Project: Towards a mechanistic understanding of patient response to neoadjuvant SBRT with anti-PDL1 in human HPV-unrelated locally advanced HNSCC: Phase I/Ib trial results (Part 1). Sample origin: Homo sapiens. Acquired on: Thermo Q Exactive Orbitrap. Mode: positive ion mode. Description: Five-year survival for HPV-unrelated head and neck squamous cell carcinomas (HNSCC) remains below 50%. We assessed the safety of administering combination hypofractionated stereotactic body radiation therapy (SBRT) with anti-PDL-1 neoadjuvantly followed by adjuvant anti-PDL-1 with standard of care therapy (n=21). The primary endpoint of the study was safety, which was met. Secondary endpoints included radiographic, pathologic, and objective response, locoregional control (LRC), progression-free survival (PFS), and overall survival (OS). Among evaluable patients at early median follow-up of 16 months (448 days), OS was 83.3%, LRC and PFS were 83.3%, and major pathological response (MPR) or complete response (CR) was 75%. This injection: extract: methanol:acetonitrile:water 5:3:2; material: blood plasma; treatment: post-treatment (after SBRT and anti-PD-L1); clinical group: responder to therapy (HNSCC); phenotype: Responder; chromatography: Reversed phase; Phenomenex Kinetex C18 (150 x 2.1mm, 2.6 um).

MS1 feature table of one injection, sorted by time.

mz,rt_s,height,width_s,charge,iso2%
722.850,35,1.6e5,1,-,-
118.984,35,1.5e5,3,-,-
224.927,35,1.5e5,2,-,-
177.996,35,1.4e5,2,-,-
137.010,35,1.1e5,4,-,-
309.130,35,3.3e5,5,-,-
337.075,35,3.1e5,5,-,-
748.856,35,2.7e5,2,-,-
730.839,35,2.5e5,1,-,-
440.870,35,2.5e5,2,-,-
406.952,35,2.5e5,3,-,-
132.987,35,2.3e5,6,-,-
816.843,35,2.2e5,2,-,-
759.851,35,2.0e5,1,-,-
884.830,35,1.9e5,2,-,-
508.858,35,1.9e5,2,-,-
151.005,35,1.8e5,3,-,-
372.883,35,1.7e5,2,-,-
139.497,35,1.7e5,3,-,-
734.349,35,1.7e5,2,-,-
952.818,35,1.7e5,2,-,-
427.067,35,1.5e5,3,-,-
657.871,35,1.4e5,2,-,-
259.064,35,1.2e5,2,-,-
202.990,35,1.1e5,5,-,-
644.832,35,1.0e5,2,-,-
342.929,35,8.8e4,2,-,-
651.121,35,8.7e4,3,-,-
903.816,36,3.5e5,2,-,-
177.061,36,3.4e5,4,-,-
937.810,36,3.2e5,2,-,-
597.873,36,2.9e5,1,-,-
971.803,36,2.6e5,1,-,-
327.051,36,2.4e5,3,-,-
707.841,36,2.2e5,2,-,-
673.847,36,2.2e5,2,-,-
501.086,36,1.9e5,3,1,-
634.150,36,1.8e5,6,-,-
793.845,36,1.8e5,2,-,-
313.035,36,1.7e5,3,-,-
154.907,36,1.6e5,3,-,-
836.331,36,1.6e5,2,-,-
268.961,36,1.6e5,5,-,-
741.834,36,1.5e5,2,-,-
802.336,36,1.5e5,1,-,-
666.362,36,1.5e5,2,2,-
904.317,36,1.5e5,1,-,-
877.809,36,1.4e5,1,-,-
945.797,36,1.4e5,2,-,-
639.854,36,1.3e5,1,-,-
635.147,36,1.3e5,6,-,-
780.806,36,1.3e5,1,-,-
338.965,36,1.2e5,4,-,-
725.858,36,1.1e5,2,-,-
161.128,36,1.1e5,3,-,-
724.875,36,1.1e5,2,-,-
487.110,36,1.1e5,5,-,-
531.013,36,9.8e4,2,-,-
187.013,36,9.5e4,4,-,-
157.083,36,9.5e4,3,-,-
882.863,36,9.4e4,2,-,-
412.094,36,8.8e4,5,-,-
169.095,36,3.1e5,3,-,-
635.377,36,2.4e5,2,-,-
155.079,36,2.2e5,3,-,-
542.927,36,2.0e5,3,-,-
775.828,36,1.9e5,2,-,-
873.333,36,3.6e5,2,2,-
185.042,36,3.0e5,4,-,-
178.059,36,2.6e5,3,-,-
941.320,36,2.2e5,2,-,-
677.358,36,2.2e5,2,-,-
199.990,36,1.9e5,2,-,-
911.803,36,1.7e5,1,-,-
176.936,36,1.4e5,2,-,-
84.912,36,9.9e4,2,-,-
516.998,36,9.5e4,1,-,-
395.039,36,9.3e4,1,-,-
271.981,36,9.2e4,3,-,-
336.015,36,8.7e4,2,-,-
255.120,36,7.8e4,2,-,-
305.245,36,7.6e4,2,-,-
752.830,37,3.1e5,1,-,-
820.817,37,3.0e5,1,-,-
813.332,37,2.9e5,2,2,-
779.339,37,2.9e5,2,2,-
745.345,37,2.9e5,2,2,-
847.326,37,2.6e5,1,-,-
608.869,37,2.4e5,2,-,-
881.319,37,2.3e5,1,2,-
888.804,37,2.2e5,1,-,-
711.351,37,2.2e5,2,2,-
684.843,37,2.1e5,2,-,-
915.314,37,1.9e5,2,2,-
610.914,37,1.8e5,3,-,-
486.113,37,1.8e5,6,-,-
949.308,37,1.6e5,1,-,-
601.383,37,1.5e5,2,-,-
170.092,37,1.4e5,3,-,-
746.888,37,1.4e5,3,-,-
188.176,37,8.9e4,1,-,-
474.940,37,3.5e5,3,-,-
189.160,37,3.0e5,2,-,-
462.861,37,2.2e5,2,-,-
649.123,37,1.9e5,4,1,-
263.056,37,1.7e5,4,-,-
286.951,37,1.3e5,3,-,-
228.879,37,1.2e5,2,-,-
575.105,37,3.1e5,4,1,38
833.823,37,3.0e5,1,-,-
629.861,37,2.8e5,1,-,-
867.817,37,2.8e5,1,-,-
901.811,37,2.7e5,1,-,-
598.964,37,2.6e5,1,-,-
394.874,37,2.4e5,2,-,-
108.949,37,2.2e5,2,-,-
609.931,37,1.7e5,1,-,-
773.823,37,1.7e5,1,-,-
391.952,37,1.5e5,1,-,-
734.811,37,1.3e5,1,-,-
82.027,37,1.3e5,4,-,-
150.977,37,1.3e5,4,-,-
677.918,37,1.2e5,1,-,-
195.099,37,1.2e5,3,-,-
802.799,37,1.1e5,1,-,-
181.083,37,8.7e4,4,-,-
308.954,38,3.2e5,1,-,-
286.907,38,3.0e5,1,-,-
473.956,38,2.9e5,1,-,-
405.968,38,2.9e5,2,-,-
548.827,38,2.7e5,1,-,-
207.014,38,2.6e5,2,-,-
305.960,38,2.5e5,2,-,-
475.002,38,2.2e5,1,-,-
285.988,38,2.2e5,2,-,-
541.943,38,2.1e5,1,-,-
237.973,38,1.6e5,1,-,-
202.006,38,1.3e5,1,-,-
306.977,38,9.8e4,3,-,-
280.092,38,9.7e4,1,-,-
166.047,38,7.5e4,2,-,-
241.008,38,3.3e5,1,-,-
116.993,38,3.2e5,2,-,-
152.032,38,3.0e5,3,-,-
152.022,38,3.0e5,1,-,-
480.840,38,2.6e5,1,-,-
205.068,38,2.2e5,2,-,-
384.973,38,2.1e5,1,-,-
106.050,38,3.5e5,4,-,-
248.999,38,3.5e5,2,-,-
192.024,38,3.1e5,2,-,-
263.007,38,2.8e5,1,-,-
155.043,38,2.6e5,3,-,-
133.074,38,2.6e5,2,-,-
376.928,38,2.2e5,1,-,-
150.932,38,2.0e5,2,-,-
265.023,38,2.0e5,3,-,-
260.949,38,1.7e5,2,-,-
168.063,38,1.6e5,3,-,-
200.044,38,1.6e5,2,-,-
98.919,38,1.4e5,2,-,-
122.027,39,2.8e5,2,-,-
140.903,39,2.2e5,1,-,-
124.897,39,2.0e5,2,-,-
117.068,39,3.0e5,2,-,-
439.142,39,2.4e5,2,-,-
633.149,39,3.4e5,6,-,-
551.194,39,3.3e5,1,-,-
231.084,39,3.3e5,1,-,-
138.043,39,3.0e5,1,-,-
148.080,39,2.9e5,4,-,-
126.895,39,2.9e5,2,-,-
69.071,39,2.8e5,1,-,-
657.220,39,2.8e5,1,-,-
137.987,39,2.7e5,1,-,-
192.069,39,2.4e5,1,-,-
85.029,39,2.4e5,4,-,-
232.154,39,2.4e5,3,-,-
189.123,39,2.3e5,1,-,-
84.056,39,2.3e5,61,-,-
119.084,39,2.2e5,2,-,-
236.998,39,2.2e5,1,-,-
173.042,39,2.2e5,1,-,-
219.097,39,2.1e5,1,-,-
97.029,39,2.0e5,2,-,-
80.050,39,1.9e5,2,-,-
210.050,39,1.9e5,1,-,-
348.070,39,1.8e5,3,-,-
100.113,39,1.8e5,2,-,-
171.065,39,1.6e5,2,-,-
112.040,39,1.5e5,2,-,-
293.123,39,1.3e5,2,-,-
311.133,39,1.3e5,2,-,-
263.013,39,1.3e5,6,-,-
109.029,39,1.3e5,2,-,-
174.014,39,1.3e5,1,-,-
276.119,39,1.3e5,2,-,-
89.507,39,1.2e5,2,-,-
111.537,39,1.2e5,2,-,-
99.043,39,1.0e5,3,-,-
124.076,39,9.9e4,5,-,-
113.035,39,9.7e4,9,-,-
219.047,39,9.3e4,3,-,-
186.018,39,8.0e4,2,-,-
261.131,39,3.6e5,2,-,-
154.990,39,3.2e5,3,-,-
133.061,39,2.5e5,4,-,-
153.066,39,2.2e5,2,-,-
367.096,39,1.7e5,1,-,-
171.063,39,1.5e5,2,-,-
141.959,39,1.5e5,3,-,-
275.111,39,1.4e5,2,-,-
219.086,39,1.4e5,2,-,-
178.086,39,1.2e5,3,-,-
241.068,39,1.2e5,1,-,-
410.075,39,1.2e5,1,-,-
190.979,39,1.1e5,3,-,-
214.051,39,9.7e4,3,-,-
298.052,39,8.1e4,5,-,-
182.985,40,3.6e5,2,-,-
151.039,40,3.1e5,3,-,-
716.699,40,2.6e5,2,-,-
158.003,40,2.2e5,2,-,-
674.714,40,2.2e5,2,-,-
239.149,40,1.8e5,3,-,-
209.092,40,1.6e5,2,-,-
127.979,40,1.4e5,2,-,-
149.060,40,1.1e5,2,-,-
367.892,40,1.0e5,1,-,-
193.029,40,1.0e5,1,-,-
896.761,40,9.7e4,1,-,-
157.084,40,9.7e4,2,-,-
593.156,40,9.1e4,14,-,-
816.821,40,7.1e4,2,-,-
127.050,40,5.9e4,9,-,-
760.846,40,2.6e5,3,-,-
703.824,40,2.4e5,2,-,-
131.053,40,2.3e5,5,-,-
97.534,40,1.9e5,2,-,-
98.513,40,1.9e5,4,-,-
111.021,40,1.6e5,4,-,-
163.060,40,1.5e5,8,-,-
134.039,40,1.4e5,4,-,-
779.854,40,1.2e5,1,-,-
88.040,40,1.1e5,62,-,-
171.076,40,9.5e4,4,-,-
539.867,40,9.3e4,1,-,-
677.784,40,9.2e4,2,-,-
142.086,40,8.7e4,8,-,-
127.075,40,7.5e4,6,-,-
111.520,40,7.2e4,1,-,-
674.809,40,3.3e5,3,-,-
778.698,40,2.8e5,2,-,-
380.969,40,1.8e5,3,-,-
258.865,40,1.6e5,2,-,-
876.675,40,1.2e5,2,-,-
134.045,40,9.7e4,5,-,-
234.956,40,9.7e4,5,-,-
689.807,40,8.7e4,2,-,-
283.019,40,8.6e4,2,-,-
442.970,40,7.0e4,2,-,-
382.966,40,5.9e4,1,-,-
316.994,40,5.9e4,3,-,-
183.975,41,3.4e5,2,-,-
198.097,41,3.4e5,4,-,-
158.922,41,3.4e5,3,-,-
120.966,41,3.3e5,5,-,-
124.938,41,3.2e5,3,-,-
180.904,41,2.6e5,3,-,-
284.888,41,2.2e5,2,-,-
200.907,41,1.8e5,2,-,-
320.865,41,1.7e5,2,-,-
224.886,41,1.2e5,2,-,-
244.896,41,1.2e5,2,-,-
854.693,41,1.1e5,2,-,-
734.735,41,1.1e5,2,-,-
508.188,41,1.0e5,2,-,-
342.847,41,9.1e4,1,-,-
144.952,41,7.3e4,2,-,-
404.848,41,7.1e4,2,-,-
382.865,41,3.5e5,2,-,-
101.071,41,2.4e5,15,-,-
727.835,41,2.0e5,3,-,-
96.045,41,1.5e5,13,-,-
278.880,41,1.2e5,2,-,-
656.226,41,8.7e4,2,-,-
420.988,41,8.2e4,2,-,-
745.844,42,3.4e5,2,1,-
261.037,42,2.1e5,3,-,-
360.883,42,2.0e5,2,-,-
181.071,42,1.9e5,10,-,-
338.901,42,1.6e5,3,-,-
180.087,42,1.5e5,5,-,-
84.058,42,1.5e5,7,-,-
582.207,42,1.4e5,8,1,-
253.008,42,9.2e4,2,-,-
198.010,42,7.0e4,5,-,-
158.154,42,6.6e4,11,-,-
75.045,42,6.2e4,7,-,-
177.958,42,6.1e4,6,-,-
204.087,42,5.2e4,26,-,-
374.098,42,4.6e4,7,-,-
367.991,42,4.6e4,4,-,-
172.169,42,3.7e4,6,-,-
237.221,42,3.4e4,7,-,-
81.018,42,1.0e5,8,-,-
213.983,42,3.3e4,5,-,-
97.040,42,3.2e4,7,-,-
116.995,43,1.3e5,5,-,-
594.157,43,4.0e4,6,-,-
143.082,43,2.9e4,2,-,-
218.984,43,3.1e5,6,-,-
201.984,43,1.2e5,5,-,-
116.011,43,1.1e5,5,-,-
125.082,43,8.3e4,10,-,-
674.853,43,8.2e4,5,-,-
121.072,43,7.1e4,3,-,-
213.185,43,6.3e4,51,-,-
218.943,43,5.7e4,4,-,-
297.916,43,5.5e4,3,-,-
170.039,43,4.9e4,3,-,-
667.176,43,4.8e4,7,-,-
750.815,43,4.4e4,2,-,-
185.154,43,3.9e4,4,-,-
202.118,43,3.7e4,2,-,-
316.961,43,3.6e4,1,-,-
332.933,43,3.6e4,2,-,-
150.027,43,3.5e4,4,-,-
99.989,43,3.3e4,2,-,-
275.934,43,6.8e4,5,-,-
645.818,43,4.7e4,4,-,-
158.981,43,3.5e4,4,-,-
164.071,43,3.4e4,2,-,-
269.107,43,3.3e4,5,-,-
519.138,44,9.0e4,18,1,-
229.907,44,6.5e4,5,-,-
214.122,44,4.4e4,8,-,-
228.232,44,4.2e4,8,-,-
82.066,44,2.8e4,3,-,-
165.031,44,1.9e5,18,-,-
171.149,44,1.8e5,51,-,-
657.818,44,1.4e5,3,-,-
100.989,44,1.4e5,5,-,-
156.984,44,9.5e4,6,-,-
196.961,44,9.2e4,5,-,-
291.907,44,6.0e4,4,-,-
80.974,44,5.2e4,3,-,-
270.933,44,4.7e4,4,-,-
168.961,44,4.6e4,4,-,-
317.056,44,4.2e4,2,-,-
112.087,44,3.8e4,8,-,-
211.169,44,3.3e4,4,-,-
142.015,44,3.2e4,2,-,-
109.065,44,3.1e4,4,-,-
224.067,44,6.2e4,10,-,-
314.969,44,5.1e4,6,-,-
107.071,44,3.5e4,3,-,-
128.082,44,3.1e4,6,-,-
687.829,45,8.2e4,5,-,-
381.986,45,7.7e4,6,-,-
72.045,45,6.2e4,52,-,-
85.065,45,4.9e4,45,-,-
167.081,45,3.3e4,4,-,-
97.065,45,3.1e4,6,-,-
120.024,45,2.9e4,6,-,-
227.164,45,2.7e4,4,-,-
146.027,45,3.3e5,6,-,-
148.043,45,2.7e5,6,-,-
687.865,45,2.6e5,7,1,-
672.829,45,8.1e4,6,-,-
127.075,45,7.2e4,9,-,-
87.081,45,4.1e4,7,-,-
297.242,45,4.0e4,4,-,-
138.066,45,3.8e4,6,-,-
203.975,45,3.6e4,2,-,-
187.133,45,3.5e4,4,-,-
223.988,45,3.5e4,4,-,-
200.201,45,3.4e4,5,-,-
110.072,45,3.3e4,5,-,-
199.133,45,3.3e4,5,-,-
142.123,45,3.2e4,6,-,-
130.077,45,3.2e4,2,-,-
174.112,45,3.2e4,6,-,-
174.128,45,3.0e4,5,-,-
115.958,45,3.0e4,5,-,-
539.146,45,2.6e4,2,-,-
121.065,45,2.3e4,3,-,-
241.216,45,6.3e4,60,-,-
183.138,45,4.5e4,57,-,-
334.974,45,3.9e4,4,-,-
138.091,45,3.8e4,5,-,-
150.091,45,3.4e4,4,-,-
299.258,45,3.2e4,5,-,-
225.185,45,3.1e4,5,-,-
165.091,45,2.8e4,5,-,-
128.951,46,8.6e4,4,-,-
315.080,46,8.2e4,4,-,-
182.104,46,6.2e4,3,-,-
187.071,46,3.1e4,3,-,-
150.077,46,3.0e4,3,-,-
